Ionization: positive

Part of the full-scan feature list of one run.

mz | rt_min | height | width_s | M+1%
157.080 | 16.02 | 4.9e1 | 18 | -
525.515 | 16.02 | 4.6e1 | 17 | -
145.952 | 16.02 | 2.0e1 | 4 | -
102.091 | 16.02 | 2.0e1 | 6 | -
186.147 | 16.02 | 1.1e1 | 4 | -
575.525 | 16.02 | 4.3e1 | 5 | -
659.625 | 16.02 | 3.9e1 | 5 | -
146.982 | 16.02 | 3.7e1 | 7 | -
728.715 | 16.02 | 3.0e1 | 5 | -
573.509 | 16.02 | 2.9e1 | 4 | -
495.468 | 16.02 | 2.5e1 | 11 | -
647.628 | 16.03 | 5.2e1 | 12 | -
665.658 | 16.03 | 4.5e1 | 6 | -
468.455 | 16.03 | 2.6e1 | 3 | -
695.699 | 16.03 | 2.1e1 | 4 | -
429.297 | 16.03 | 1.7e1 | 3 | -
243.886 | 16.03 | 1.6e1 | 5 | -
635.619 | 16.04 | 6.1e1 | 19 | -
678.668 | 16.04 | 5.6e1 | 5 | -
700.662 | 16.04 | 4.7e1 | 13 | -
484.489 | 16.04 | 4.2e1 | 5 | -
430.913 | 16.04 | 3.7e1 | 6 | -
697.639 | 16.04 | 2.2e1 | 7 | -
545.473 | 16.04 | 2.1e1 | 5 | -
469.919 | 16.04 | 1.5e1 | 6 | -
283.210 | 16.04 | 1.1e1 | 5 | -
539.531 | 16.05 | 5.9e1 | 29 | -
561.518 | 16.05 | 3.7e1 | 10 | -
742.704 | 16.05 | 2.2e1 | 8 | -
493.443 | 16.05 | 1.5e1 | 5 | -
652.663 | 16.06 | 6.8e1 | 4 | -
666.674 | 16.06 | 5.8e1 | 6 | -
706.698 | 16.06 | 5.6e1 | 5 | -
514.531 | 16.06 | 3.4e1 | 9 | -
145.957 | 16.06 | 2.8e1 | 4 | -
507.265 | 16.06 | 1.8e1 | 3 | -
707.477 | 16.06 | 1.3e1 | 8 | -
581.575 | 16.07 | 7.3e1 | 28 | -
607.597 | 16.07 | 7.2e1 | 9 | -
680.684 | 16.07 | 5.3e1 | 3 | -
